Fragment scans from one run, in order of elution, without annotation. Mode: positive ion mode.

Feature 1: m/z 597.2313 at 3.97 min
167.0752;0.49
179.0671;0.49
181.0437;0.49
182.0562;0.44
209.0961;0.61
213.0587;0.54
227.1276;0.44
297.1351;0.60
301.1752;0.47
305.0515;0.58
309.2002;0.69
315.1930;0.47
345.1585;1.00
352.2199;0.53
385.1349;0.75
415.2748;0.59
529.2758;0.46
537.3049;0.43

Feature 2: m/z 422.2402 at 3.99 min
107.0845;0.36
123.0846;0.52
125.0609;0.48
151.0761;0.41
158.1352;0.48
169.1036;0.52
175.0979;0.48
213.1125;0.43
217.1523;0.62
227.1284;1.00
231.1232;0.59
243.1628;0.72
309.2022;0.55
385.2084;0.67
387.2508;0.41
387.2782;0.58
404.2613;0.38
419.7165;0.52

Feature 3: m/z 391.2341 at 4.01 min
149.0234;0.70
149.0645;0.42
157.0905;0.35
187.1230;0.34
189.1134;0.37
203.0633;0.35
217.1456;0.45
231.1206;0.58
263.1394;0.40
266.1145;0.37
309.1762;0.37
339.1730;0.35
355.2080;0.78
366.9052;0.38
368.8918;0.43
373.2229;1.00
374.2167;0.55
375.2495;0.36

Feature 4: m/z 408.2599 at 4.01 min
141.0907;0.45
157.0832;0.37
165.9695;0.39
175.1072;0.39
203.1365;0.41
217.1414;0.49
227.1216;0.70
231.1171;0.66
237.0974;0.41
246.1396;0.51
263.1555;0.39
281.1777;0.38
293.1053;0.40
299.1844;0.44
307.1649;0.40
354.0129;0.39
355.2089;0.61
373.2278;1.00

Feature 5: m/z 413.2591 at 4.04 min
109.0976;0.64
125.0954;0.57
129.0535;1.00
137.0944;0.60
141.0516;0.55
147.1132;0.81
163.0831;0.62
165.0898;0.52
176.1080;0.52
207.0888;0.59
218.1523;0.57
226.1520;0.57
254.0672;0.50
263.1330;0.59
264.1239;0.50
300.7786;0.61
304.1252;0.64
361.1818;0.61

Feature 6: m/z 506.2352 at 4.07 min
102.0655;0.24
145.0554;0.24
154.0988;0.21
157.0694;0.21
161.0886;0.18
162.0792;0.21
203.0717;0.18
220.0736;0.18
243.1286;0.18
245.1445;0.22
261.1180;0.19
277.1165;0.30
286.8291;0.20
309.1458;1.00
311.1260;0.20
335.2158;0.19
359.2610;0.21
476.1855;0.19

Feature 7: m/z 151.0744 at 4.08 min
89.0603;0.22
107.0871;0.22
108.1012;0.18
147.1004;0.19
151.0780;1.00

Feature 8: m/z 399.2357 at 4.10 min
99.0180;0.25
114.0894;0.15
125.0944;0.15
133.1089;0.22
135.1210;0.16
136.0817;0.18
145.0463;0.16
191.0791;0.22
215.1885;0.19
229.1519;0.16
245.2075;0.19
249.1487;0.21
276.1806;0.20
343.7289;0.21
388.0817;0.17
393.1697;0.22
397.2548;0.23
399.2383;1.00

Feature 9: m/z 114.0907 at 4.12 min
97.6459;0.15
114.0918;1.00

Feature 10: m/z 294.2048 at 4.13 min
101.0520;0.43
101.0659;0.37
146.1087;0.49
155.1052;0.33
161.0978;1.00
169.0728;0.38
175.1151;0.35
180.0716;0.32
184.1115;0.32
189.1109;0.33
203.1061;0.35
217.1612;0.32
221.1177;0.67
233.1503;0.33
233.1958;0.33
241.1476;0.34
257.1281;0.36
277.1922;0.49

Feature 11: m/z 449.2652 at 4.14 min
102.0597;0.72
126.0646;0.83
139.0708;0.81
189.1191;0.68
197.0299;0.74
222.9677;0.69
225.1101;0.70
225.1608;0.79
231.9952;0.69
249.1421;0.72
281.1314;0.68
324.8304;0.77
335.2456;0.74
351.0983;0.75
387.2045;0.70
430.8885;0.75
447.2013;0.73
447.2698;1.00

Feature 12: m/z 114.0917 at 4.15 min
94.0396;0.15
114.0908;1.00

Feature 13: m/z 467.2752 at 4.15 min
101.0599;0.25
102.0696;0.31
120.0599;0.24
121.0399;0.28
183.1147;0.23
194.1522;0.24
199.0047;0.26
268.1063;0.24
277.1357;0.23
279.1548;0.23
326.1679;0.33
349.1563;0.27
360.9062;0.28
449.1350;0.23
449.2761;0.28
449.8389;0.23
465.2431;0.28
467.2740;1.00

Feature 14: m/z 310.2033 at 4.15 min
99.1188;0.88
101.0559;0.53
105.0719;0.71
109.1018;0.71
125.0643;0.79
125.1355;0.57
187.1149;0.71
211.1740;0.67
227.1653;0.64
229.1334;0.71
237.1159;0.72
237.1373;0.79
251.1762;1.00
251.2424;0.64
271.0242;0.56
277.2250;0.58
293.2110;0.57
295.1306;0.58

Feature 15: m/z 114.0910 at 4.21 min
94.0415;0.13
114.0904;1.00

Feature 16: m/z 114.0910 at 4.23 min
89.7030;0.11
114.0917;1.00

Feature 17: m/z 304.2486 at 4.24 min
90.9747;0.14
97.0751;0.18
111.1175;1.00
113.0629;0.19
113.1251;0.12
130.1211;0.13
166.0491;0.17
177.1147;0.13
193.0238;0.12
199.1716;0.73
200.1692;0.14
223.1161;0.15
239.0516;0.11
285.1448;0.11
285.2126;0.11
287.2278;0.12
302.1422;0.14
304.2502;0.11

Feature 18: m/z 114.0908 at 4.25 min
82.5337;0.13
114.0925;1.00

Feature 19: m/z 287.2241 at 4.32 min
83.0837;0.08
111.1161;1.00
112.1168;0.41
137.0527;0.32
199.1740;0.40
211.1396;0.29
223.1935;0.49
231.1301;0.45
233.1687;0.50
234.2292;0.36
235.1855;0.50
240.1965;0.31
251.1293;0.28
269.1427;0.32
269.1786;0.49
270.1645;0.15
271.1682;0.32
287.2273;0.34

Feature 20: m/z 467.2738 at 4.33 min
114.1042;0.56
125.0978;0.62
159.0543;0.62
159.0919;0.54
203.0467;0.46
211.1222;0.52
308.9532;0.50
325.1639;0.46
331.2032;0.53
335.1256;0.48
335.2203;0.58
351.1990;0.58
400.0501;0.47
449.2642;1.00
451.2826;0.54
465.2416;0.51
465.2782;0.54
467.2680;0.65

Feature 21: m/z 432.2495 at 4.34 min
101.0579;0.51
107.0867;0.47
111.0813;0.44
143.1014;0.43
155.0878;0.40
175.1176;0.57
205.0571;0.51
209.1183;1.00
209.1452;0.38
220.0652;0.44
243.1322;0.54
297.0772;0.49
343.2384;0.53
395.2294;0.44
397.2198;0.39
400.2606;0.45
410.8815;0.39
417.2729;0.38

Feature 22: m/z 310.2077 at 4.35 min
114.0977;0.40
123.0825;0.55
127.1113;1.00
162.8726;0.74
165.1261;0.52
193.0846;0.42
193.1647;0.45
209.1193;0.42
210.1181;0.59
211.0903;0.61
211.1567;0.46
247.1566;0.43
247.1973;0.52
249.1514;0.42
257.1886;0.47
263.1655;0.66
291.2020;0.58
293.1910;0.43

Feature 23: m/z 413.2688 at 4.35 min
108.0950;0.46
135.1162;0.43
137.0968;0.46
140.0642;0.45
167.1062;0.42
201.1052;0.43
230.1186;0.47
234.0921;0.47
235.1762;0.48
247.0816;0.51
295.1922;0.46
297.2142;0.62
301.9142;0.65
309.2061;0.48
379.2384;0.48
393.2914;0.51
411.3128;0.46
413.2680;1.00

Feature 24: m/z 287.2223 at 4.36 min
111.1165;1.00
121.0726;0.20
123.1110;0.15
165.1280;0.22
168.9820;0.19
175.0279;0.16
199.1762;0.26
199.2121;0.10
217.1374;0.15
232.1826;0.11
235.1758;0.17
236.1066;0.22
251.1949;0.15
264.0656;0.06
269.1454;0.17
271.2302;0.14

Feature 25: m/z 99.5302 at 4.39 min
88.0257;1.00
97.0318;0.50
97.5338;0.80
99.5268;0.52

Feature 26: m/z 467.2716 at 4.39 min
83.0817;0.41
99.0830;0.55
101.0598;0.52
121.0376;0.50
127.1134;0.48
167.1060;0.41
175.1147;0.41
199.0970;0.34
216.1163;0.34
225.1366;0.36
279.1612;0.38
295.1098;0.39
300.8301;0.56
353.1082;0.38
424.9989;0.40
433.1355;0.34
449.2947;0.36
465.2673;1.00

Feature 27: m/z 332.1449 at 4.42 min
89.0584;0.32
105.0332;0.36
114.0881;0.28
114.1041;0.39
149.0605;1.00
167.0651;0.26
176.0896;0.28
176.1503;0.32
179.0699;0.33
189.1108;0.27
191.1475;0.31
197.0772;0.34
199.1001;0.34
242.1783;0.31
267.1496;0.34
296.2006;0.28
297.0702;0.31
315.1862;0.34

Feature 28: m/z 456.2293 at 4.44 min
107.8575;0.47
149.0987;0.58
154.0547;0.46
157.0822;0.48
165.0848;0.41
187.1123;0.52
239.1292;1.00
245.1356;0.52
262.1281;0.42
267.1309;0.71
356.6815;0.44
419.2692;0.40
425.2086;0.47
437.1587;0.47
439.2185;0.41
440.2203;0.44
453.2481;0.43
454.3238;0.45

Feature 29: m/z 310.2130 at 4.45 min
97.0613;0.81
101.0559;0.74
135.0839;0.66
157.0922;0.62
173.1528;0.66
187.0906;0.92
191.1118;0.82
191.1503;0.60
206.1631;0.71
211.1625;0.94
217.1524;1.00
225.1041;0.67
232.2072;1.00
237.1069;0.77
273.0967;0.68
273.2215;0.81
291.1554;0.59
292.1841;0.73

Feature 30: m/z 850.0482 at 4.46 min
123.9442;0.29
151.0396;0.30
167.0702;0.30
175.9921;0.31
183.0663;0.31
207.0632;0.33
227.1248;0.26
248.9192;0.26
308.1846;0.26
309.9670;0.32
355.1100;0.26
377.1893;0.28
397.1801;0.30
430.1294;0.27
433.2354;0.28
737.1735;0.26
747.2360;0.26
808.0004;1.00

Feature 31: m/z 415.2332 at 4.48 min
122.1404;0.32
129.0461;0.31
187.0769;0.45
190.1187;0.32
207.1089;0.33
209.1177;0.45
214.0320;0.32
227.1281;0.73
237.1588;0.32
239.0638;0.35
265.0748;0.37
277.0828;0.34
278.1361;0.32
310.8846;0.34
319.2046;0.34
350.1600;0.37
399.2707;0.32
415.2358;1.00

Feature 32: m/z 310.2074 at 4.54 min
99.0436;0.57
99.0819;1.00
107.0805;0.72
109.0582;0.55
114.0913;0.56
127.0911;0.73
161.0611;0.71
179.0592;0.74
202.1128;0.76
229.2177;0.70
247.1753;0.58
257.1917;0.53
268.2268;0.64
272.8666;0.52
282.0486;0.62
289.0762;0.52
293.2130;0.56
310.2096;0.65

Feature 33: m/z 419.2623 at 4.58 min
97.0612;0.75
111.0791;0.82
149.0354;0.79
154.1014;1.00
157.0883;0.85
165.1228;0.66
169.1268;0.64
175.0937;0.58
203.1369;0.56
217.7471;0.60
229.1452;0.64
242.1532;0.62
261.0955;0.58
309.2013;0.81
376.8414;0.73
385.1982;0.73
399.2583;0.82
403.2882;0.63

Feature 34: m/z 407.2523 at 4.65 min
109.1017;0.35
129.0527;0.41
135.0767;0.33
139.0495;1.00
145.1034;0.57
163.1516;0.58
211.1333;0.45
217.1169;0.34
267.0200;0.34
273.9510;0.54
313.2371;0.48
337.2280;0.34
347.1751;0.55
350.0108;0.49
355.2332;0.33
362.9443;0.33
368.8993;0.45
391.2355;0.43

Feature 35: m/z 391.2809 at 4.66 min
113.1292;0.48
121.0288;0.46
139.0753;0.44
143.0988;0.61
149.0219;0.64
150.0223;0.40
167.0321;1.00
189.1324;0.42
201.1161;0.49
225.0500;0.61
277.0990;0.55
312.1228;0.39
313.0331;0.44
317.1759;0.43
354.2747;0.42
359.0388;0.58
375.2224;0.44
375.2493;0.50

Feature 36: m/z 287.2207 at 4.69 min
100.0572;0.24
111.1184;1.00
117.0556;0.25
119.0840;0.28
135.0793;0.30
151.1057;0.20
157.0947;0.34
173.0796;0.20
199.1744;0.35
209.9943;0.19
211.1742;0.23
235.2068;0.23
236.0124;0.25
239.9747;0.26
240.2365;0.21
251.0946;0.25
251.1670;0.30
271.2373;0.24

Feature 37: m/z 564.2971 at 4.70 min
109.0625;0.78
175.0204;0.74
177.0487;0.68
213.1083;0.68
223.1281;0.84
242.1228;0.75
245.1451;0.96
299.1849;0.72
315.0629;1.00
429.1531;0.85
437.1921;0.72
487.2338;0.77
512.2381;0.83
519.6207;0.80
521.3079;0.88
521.8708;0.77
529.2766;0.75
546.3800;0.71

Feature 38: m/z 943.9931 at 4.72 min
131.0683;0.41
150.1320;0.38
177.0452;0.40
317.1761;0.33
324.2499;0.40
362.2367;0.38
374.8569;0.34
393.1767;0.40
409.1583;0.33
420.9108;0.42
441.1534;0.41
484.3282;0.35
507.1256;0.33
535.3070;0.35
569.1816;0.39
780.8459;0.40
940.4641;0.35
943.9998;1.00

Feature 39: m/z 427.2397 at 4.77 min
114.0967;0.62
123.0781;0.65
125.0977;0.60
133.1019;0.54
140.0784;0.56
147.1125;0.68
159.1194;0.59
223.1399;0.57
283.1984;0.66
309.1871;0.58
327.2102;0.66
341.2488;0.78
347.2202;0.54
365.2892;0.59
393.2796;0.55
402.9258;0.59
425.1594;0.55
425.2679;1.00

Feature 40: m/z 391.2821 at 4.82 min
113.1250;0.38
129.1002;0.52
139.0776;0.50
146.1542;0.54
149.0226;1.00
167.0335;0.43
167.1060;0.53
181.1105;0.44
184.0654;0.41
205.0853;0.44
282.1218;0.43
310.8843;0.37
326.2000;0.60
329.2410;0.35
334.1794;0.56
337.2171;0.50
374.1258;0.34
389.2515;0.38

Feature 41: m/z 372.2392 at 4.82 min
107.0845;0.44
163.1135;0.54
167.1024;1.00
167.1088;0.60
189.1161;0.53
190.0933;0.48
205.9830;0.46
209.0529;0.62
229.1633;0.48
273.0339;0.47
288.0527;0.47
300.1651;0.58
314.0998;0.46
326.2036;0.39
331.1664;0.47
353.1233;0.46
355.2006;0.54
364.9658;0.52

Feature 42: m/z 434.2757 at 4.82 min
109.1038;0.57
125.0316;0.62
139.0472;0.51
146.9748;0.58
165.0922;0.61
177.1066;0.78
227.1297;0.62
229.1414;0.62
245.1396;0.60
278.9354;0.52
311.1788;0.61
365.0189;0.64
371.1862;0.56
386.2265;0.64
399.2330;1.00
400.2453;0.53
416.1483;0.77
417.2737;0.52

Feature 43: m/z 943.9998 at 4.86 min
90.9727;0.36
165.0615;0.35
183.0203;0.35
184.0744;0.38
209.1247;0.41
283.1578;0.37
388.8249;0.35
418.8656;0.32
451.2435;0.43
484.3672;0.33
486.1276;0.32
632.3710;0.35
655.2856;0.34
740.6959;0.39
770.2878;0.32
826.3118;0.35
926.6815;0.54
944.0015;1.00

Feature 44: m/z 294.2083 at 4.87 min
127.1089;0.34
149.0159;0.39
158.9637;0.30
162.0944;0.36
163.1084;0.30
181.0570;0.33
183.0903;0.42
205.0909;0.37
217.1550;0.33
220.1297;0.30
221.1100;1.00
221.1307;0.32
222.1132;0.32
231.1538;0.32
237.1115;0.38
237.2198;0.39
275.2556;0.74
277.1784;0.74

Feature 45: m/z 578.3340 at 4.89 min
89.0575;0.34
149.0573;0.28
166.0874;0.37
183.1172;0.36
199.1308;0.32
227.1246;1.00
278.1524;0.32
287.1709;0.27
351.2207;0.28
373.1651;0.29
416.2294;0.29
543.3813;0.27
555.7823;0.31
557.3253;0.32
561.3356;0.29
563.1599;0.38
563.4099;0.28
576.3199;0.30

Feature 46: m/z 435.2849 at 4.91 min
97.1014;0.22
123.1311;0.25
139.0522;0.49
146.0991;0.22
165.0976;0.23
173.1240;0.23
195.0647;0.32
271.2339;0.22
307.1525;0.23
377.2396;0.24
385.7193;0.27
401.2540;0.21
417.2648;0.30
423.7014;0.25
431.2062;0.24
433.2444;0.24
433.3017;0.22
435.2847;1.00

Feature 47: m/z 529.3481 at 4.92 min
97.0261;0.55
107.0888;0.54
108.9628;0.47
124.0814;0.50
135.0816;0.44
137.0619;0.49
141.0881;1.00
183.1471;0.55
204.1358;0.48
235.1427;0.43
238.0598;0.72
241.1061;0.43
251.1763;0.46
315.2216;0.50
368.2091;0.45
386.9775;0.50
414.2491;0.48
480.2423;0.46

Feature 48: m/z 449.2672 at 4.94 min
103.0420;0.53
109.0666;0.63
111.0792;0.48
129.9511;0.45
185.1081;0.44
213.0792;0.50
215.1299;0.60
261.0477;0.45
267.1568;0.44
279.1283;0.53
289.2047;0.45
303.0447;0.44
307.1908;0.45
316.1929;0.56
335.2200;0.49
338.2770;0.62
372.8661;0.48
449.2685;1.00

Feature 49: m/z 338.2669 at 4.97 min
85.0686;0.46
101.0639;0.85
114.1040;0.63
125.0887;0.43
160.0359;0.64
163.1949;0.40
180.9582;0.70
229.1876;0.72
241.1769;0.77
260.0497;0.43
263.1234;1.00
282.8972;0.42
297.1660;0.48
299.1811;0.44
303.2211;0.64
318.9346;0.60
329.9702;0.69
336.2193;0.63

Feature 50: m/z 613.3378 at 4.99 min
95.0854;0.41
124.0791;0.44
133.0834;0.46
183.0635;0.39
199.1140;0.38
258.1425;0.41
262.8848;0.36
280.2672;0.37
298.2568;0.36
313.2128;0.35
338.2657;1.00
340.1808;0.39
373.0540;0.43
406.2843;0.46
455.1925;0.50
500.2728;0.39
597.3181;0.40
610.3116;0.36

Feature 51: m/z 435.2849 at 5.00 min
95.0447;0.14
113.1356;0.12
129.1138;0.13
139.0505;0.26
140.0570;0.13
149.1301;0.15
273.1883;0.12
277.1289;0.13
373.2650;0.12
376.2475;0.15
392.2704;0.12
393.6971;0.19
415.2404;0.18
417.2637;0.13
417.3090;0.13
433.2520;0.13
433.3467;0.12
435.2815;1.00

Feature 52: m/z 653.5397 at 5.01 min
125.0398;0.37
183.1011;0.34
207.0744;0.35
221.1278;0.33
242.1441;0.37
261.9315;0.37
274.1091;0.35
324.2068;0.38
330.9349;0.34
338.2685;1.00
339.2706;0.46
348.0463;0.35
350.9525;0.31
359.1708;0.43
376.1318;0.36
383.2242;0.32
394.1547;0.34
409.2466;0.34

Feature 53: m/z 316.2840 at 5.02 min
93.0646;0.31
97.9858;0.26
109.0954;0.27
119.0880;0.35
149.0618;0.90
151.0833;0.32
155.0999;0.28
179.0110;0.25
248.2409;0.65
250.2561;0.42
256.2389;0.28
262.2582;0.36
278.2407;0.26
280.2612;1.00
281.2609;0.46
298.2798;0.29
299.2253;0.25
299.2716;0.59

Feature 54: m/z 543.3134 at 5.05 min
180.1088;0.48
205.1224;0.46
209.1106;0.63
237.1587;0.48
239.1221;0.57
249.1607;0.53
268.0998;0.68
323.9851;0.48
329.1005;0.51
351.2171;0.52
375.2650;0.51
410.2327;0.46
453.2309;0.49
498.4825;1.00
498.6023;0.50
523.3335;0.46
540.3091;0.49
541.3185;0.46

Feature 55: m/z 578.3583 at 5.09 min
171.1054;0.55
227.1308;0.64
231.1290;0.51
245.1357;0.55
249.1923;0.60
319.2012;0.61
349.1862;0.69
355.2122;0.63
364.2337;0.57
367.2409;0.51
387.2419;0.64
415.2273;0.78
530.9333;0.64
541.3174;0.79
543.3242;1.00
543.3961;0.56
545.3209;0.53
575.3179;0.57

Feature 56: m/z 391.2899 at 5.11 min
93.0725;0.42
149.0213;0.89
150.0284;0.71
167.0324;0.62
168.0301;0.62
189.1109;0.46
214.1077;0.45
247.1254;0.49
249.1766;0.41
281.2007;0.49
281.2190;0.53
346.2430;0.44
352.1606;0.47
355.2384;0.64
356.2875;0.43
372.9929;0.49
373.2242;0.54
375.2230;1.00

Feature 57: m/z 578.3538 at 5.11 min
111.0792;0.69
121.0312;0.44
123.0803;0.43
171.1054;0.65
213.1159;0.58
232.1314;0.53
245.1387;0.85
355.2132;0.60
369.2379;0.62
373.2194;0.50
387.2315;1.00
401.2168;0.72
474.2795;0.45
525.3099;0.75
543.3249;0.92
561.3258;0.59
561.3796;0.58
562.3345;0.73

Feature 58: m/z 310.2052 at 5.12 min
83.0854;0.85
99.0436;0.87
107.0867;0.74
138.1369;0.65
139.1481;0.65
140.0760;0.81
151.0787;0.88
176.1002;0.97
188.1143;0.71
200.9276;1.00
221.1724;0.97
224.9371;0.87
250.9275;0.74
255.1205;0.68
275.0053;0.81
293.1600;0.88
295.2878;0.84
308.7014;0.59

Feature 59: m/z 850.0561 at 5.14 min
83.0492;0.41
189.0207;0.40
227.9195;0.37
263.0816;0.42
265.1622;0.46
302.1768;0.37
319.9297;0.56
337.9334;0.38
356.2799;0.53
435.2529;0.46
455.1885;0.38
522.8156;0.41
543.7389;0.41
597.2407;0.38
696.9548;0.41
748.3724;0.43
808.0065;0.66
850.0455;1.00

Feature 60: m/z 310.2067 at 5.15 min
127.1494;0.47
175.1124;0.61
209.1538;0.54
220.9921;0.54
221.1458;0.61
245.0827;0.64
247.2004;0.43
253.2537;0.48
265.1655;0.42
266.7508;0.74
275.1999;0.64
276.8612;0.45
282.1122;0.64
291.1892;0.63
293.1022;0.52
293.1941;1.00
295.2059;0.83
310.2043;0.78

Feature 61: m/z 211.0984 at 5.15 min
82.0198;0.56
105.0312;0.45
133.0881;0.58
138.1229;0.41
149.0605;0.65
149.8570;0.16
175.0861;0.36
175.1071;0.59
175.8445;0.17
189.0999;0.63
195.1174;0.47
211.1018;1.00

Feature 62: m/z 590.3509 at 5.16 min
123.0802;0.45
141.0932;0.49
159.1192;0.44
199.1728;0.42
228.1383;0.66
245.1322;0.42
280.8278;0.42
301.1880;0.44
369.2087;0.59
386.2305;0.42
399.2307;0.42
413.2093;0.64
431.2552;0.44
460.2619;0.44
549.1567;0.45
555.3115;1.00
583.2871;0.42
587.3655;0.49

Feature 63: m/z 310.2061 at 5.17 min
81.0718;0.87
107.0516;0.87
111.1147;0.56
141.0894;0.62
167.9809;0.84
189.1298;0.65
193.0871;0.79
209.1191;0.78
211.0929;0.78
215.1821;0.88
222.9882;0.57
249.1323;0.71
266.1696;1.00
272.7022;0.88
283.0274;0.72
291.1584;0.71
293.1665;0.71
308.2122;0.79

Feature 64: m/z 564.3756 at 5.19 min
89.0565;0.44
91.0505;0.46
135.0768;0.52
161.1367;0.48
171.1026;0.45
189.1144;0.49
227.1276;0.85
260.2003;0.58
344.8309;0.52
359.2302;0.46
359.2525;1.00
369.2031;0.78
387.2313;0.98
388.2537;0.59
503.2784;0.52
547.3201;0.65
547.3598;0.48
562.3281;0.47

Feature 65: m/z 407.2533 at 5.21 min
85.0944;0.13
95.0826;0.16
121.0374;0.15
122.0394;0.16
155.1472;0.18
177.1280;0.14
215.1825;0.20
251.2016;0.14
283.2654;0.13
301.1721;0.13
326.2077;0.13
370.2491;0.12
389.1236;0.14
389.2429;0.97
390.2393;0.17
391.2473;0.19
397.8065;0.13
407.2568;1.00

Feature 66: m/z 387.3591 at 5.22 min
95.0778;0.25
114.0871;0.23
121.0375;0.25
121.0969;0.20
134.0876;0.23
204.8864;0.22
205.1938;0.29
222.8015;0.27
259.1883;0.24
268.2639;1.00
269.1752;0.23
269.2666;0.20
273.0606;0.29
351.1989;0.28
370.2376;0.20
372.1986;0.24
372.2561;0.30
387.3605;0.95

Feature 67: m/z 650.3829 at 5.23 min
93.0648;0.55
115.0745;0.54
123.0804;0.51
126.0222;0.44
167.1012;0.44
243.0640;0.55
246.2387;0.43
288.1578;0.60
307.1596;0.45
339.2504;0.45
365.1335;1.00
367.0352;0.45
427.2345;0.57
447.2458;0.44
487.9448;0.62
571.2662;0.49
585.2918;0.44
648.3691;0.44

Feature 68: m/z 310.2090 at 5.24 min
114.0616;0.55
151.1178;0.47
154.1262;0.49
177.0909;0.46
182.0536;0.41
201.0036;0.26
209.1135;0.40
221.1576;0.39
230.9788;0.34
233.1896;1.00
268.2886;0.43
282.2189;0.52
291.1620;0.44
292.2009;0.36
293.1804;0.49
293.2215;0.37
310.2080;0.38

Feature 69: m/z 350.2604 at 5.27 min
115.1108;0.57
129.0530;1.00
159.0191;0.69
173.1162;0.61
205.0913;0.58
250.8961;0.48
289.1643;0.40
307.0690;0.53
309.2151;0.65
315.2217;0.46
316.2496;0.96
318.1898;0.54
333.2140;0.34
335.1146;0.55
335.1801;0.65
335.2857;0.55
342.1786;0.71
348.3165;0.40

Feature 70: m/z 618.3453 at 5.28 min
125.0866;0.78
135.1139;0.76
183.1066;0.83
189.1054;0.78
209.1078;0.71
238.1518;0.71
245.1760;0.72
259.1530;0.71
279.2014;0.74
345.2485;0.83
352.2687;0.88
369.1710;0.86
394.2341;0.79
415.2342;0.70
427.2401;1.00
460.2112;0.78
471.2883;0.96
502.1556;0.87

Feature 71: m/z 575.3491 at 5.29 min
97.1064;0.52
125.0932;0.71
137.1155;0.38
153.0975;0.58
172.1054;0.40
199.1366;0.42
215.1795;0.39
217.1113;0.39
223.1398;0.39
227.1316;1.00
229.1456;0.52
234.1499;0.45
245.1388;0.56
313.1883;0.43
369.2337;0.54
387.2411;0.84
415.2338;0.80
558.3469;0.39

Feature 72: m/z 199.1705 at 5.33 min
95.0855;0.52
97.0965;0.37
111.1146;1.00
129.0755;0.38
181.1214;0.37
181.1669;0.45

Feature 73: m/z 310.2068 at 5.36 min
85.0981;0.81
99.1229;0.54
135.0401;0.68
181.0548;0.61
183.1042;0.80
189.9294;0.68
209.1225;0.55
233.1869;0.62
237.1071;1.00
237.1531;0.35
249.1455;0.86
265.1820;0.62
275.1145;0.25
291.1387;0.58
292.1742;0.54
293.1877;0.91
300.1796;0.59

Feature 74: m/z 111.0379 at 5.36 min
91.0298;1.00
99.0081;0.17

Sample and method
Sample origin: Homo sapiens
MS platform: maXis
Method: C18 positive ESI, maXis Q-TOF
Treatment: no beauty products
Time: week 3.5
Material: skin swab, Foot
Clinical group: healthy
Dataset: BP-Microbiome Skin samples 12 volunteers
